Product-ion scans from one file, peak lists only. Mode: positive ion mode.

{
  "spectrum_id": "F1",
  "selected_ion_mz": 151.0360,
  "msms": [[66.020,6],[68.983,15],[70.066,7],[84.081,29],[84.960,100],[110.072,3]]
}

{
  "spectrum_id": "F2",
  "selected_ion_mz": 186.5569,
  "msms": [[56.050,11],[59.050,82],[70.066,91],[72.081,9],[84.082,31],[86.061,12],[86.097,5],[88.076,90],[89.061,13],[98.097,16],[100.076,100],[118.087,3],[123.012,88],[128.108,18],[133.087,5],[136.063,7],[144.994,19]]
}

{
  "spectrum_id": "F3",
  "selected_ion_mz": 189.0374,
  "msms": [[59.050,79],[70.066,95],[72.082,14],[84.045,27],[84.081,38],[86.097,8],[88.076,93],[100.077,100],[102.128,6],[118.087,5],[123.012,85],[128.108,14],[136.063,9],[144.994,20]]
}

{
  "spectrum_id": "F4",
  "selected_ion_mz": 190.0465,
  "msms": [[72.082,50],[84.045,100],[89.061,84],[133.087,25]]
}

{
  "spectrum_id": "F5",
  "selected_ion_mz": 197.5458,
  "msms": [[72.081,30],[84.045,42],[84.082,100],[86.097,18],[89.061,43],[118.087,11]]
}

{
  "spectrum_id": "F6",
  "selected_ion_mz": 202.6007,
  "msms": [[84.045,98],[89.061,100],[133.087,39]]
}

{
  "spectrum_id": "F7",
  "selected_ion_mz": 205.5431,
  "msms": [[84.045,19],[84.960,100],[86.097,6],[89.061,16],[118.087,4],[133.087,5]]
}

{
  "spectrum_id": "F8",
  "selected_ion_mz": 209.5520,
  "msms": [[72.082,50],[84.045,100],[86.097,30],[89.061,84],[118.087,19],[133.087,25],[204.003,6]]
}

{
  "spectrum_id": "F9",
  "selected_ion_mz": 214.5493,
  "msms": [[124.518,100],[133.087,29],[204.003,6]]
}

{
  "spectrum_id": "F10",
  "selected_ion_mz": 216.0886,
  "msms": [[84.045,98],[86.097,41],[89.061,100],[133.087,39],[204.003,7]]
}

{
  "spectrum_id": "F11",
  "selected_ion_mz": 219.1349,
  "msms": [[59.050,11],[70.066,13],[84.045,4],[84.081,5],[88.076,13],[100.077,14],[123.012,12],[210.081,100],[211.084,8]]
}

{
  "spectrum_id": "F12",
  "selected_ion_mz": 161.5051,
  "msms": [[66.020,6],[68.983,15],[70.066,7],[84.081,29],[84.960,100],[110.072,3],[155.902,16]]
}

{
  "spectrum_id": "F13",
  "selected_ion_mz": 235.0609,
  "msms": [[72.081,30],[84.045,42],[84.082,100],[86.097,18],[133.087,17],[204.003,3]]
}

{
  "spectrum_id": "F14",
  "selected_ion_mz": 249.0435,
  "msms": [[72.081,71],[84.045,98],[86.097,41],[89.061,100],[133.087,39],[204.003,7]]
}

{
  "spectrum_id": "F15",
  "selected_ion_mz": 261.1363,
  "msms": [[84.045,19],[84.960,100],[89.061,16],[133.087,5],[254.046,24]]
}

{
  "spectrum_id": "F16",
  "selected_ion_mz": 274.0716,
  "msms": [[72.081,9],[84.045,13],[86.097,5],[89.061,13],[133.087,5],[248.029,100],[249.032,7],[254.046,24],[264.002,19]]
}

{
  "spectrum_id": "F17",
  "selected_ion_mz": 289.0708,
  "msms": [[72.081,9],[84.045,13],[86.097,5],[89.061,13],[133.087,5],[248.029,100],[249.032,7],[254.046,24],[264.002,19]]
}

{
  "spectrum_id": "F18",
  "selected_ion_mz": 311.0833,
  "msms": [[57.054,6],[72.081,9],[84.045,13],[84.082,31],[86.097,5],[89.061,13],[118.087,3],[133.087,5],[136.063,7],[248.029,100],[249.032,7],[254.046,24],[264.002,19]]
}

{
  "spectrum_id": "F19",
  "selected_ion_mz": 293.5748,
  "msms": [[72.081,9],[84.045,13],[86.097,5],[89.061,13],[133.087,5],[248.029,100],[249.032,10],[254.046,24],[264.002,19]]
}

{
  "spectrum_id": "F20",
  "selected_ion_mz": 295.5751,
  "msms": [[84.045,81],[86.097,24],[89.061,68],[133.087,20],[204.003,5],[254.046,100],[264.002,70],[283.264,10]]
}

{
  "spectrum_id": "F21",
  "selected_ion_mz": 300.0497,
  "msms": [[84.045,54],[86.097,23],[89.061,55],[118.087,14],[133.087,21],[204.003,4],[254.046,100],[283.265,8]]
}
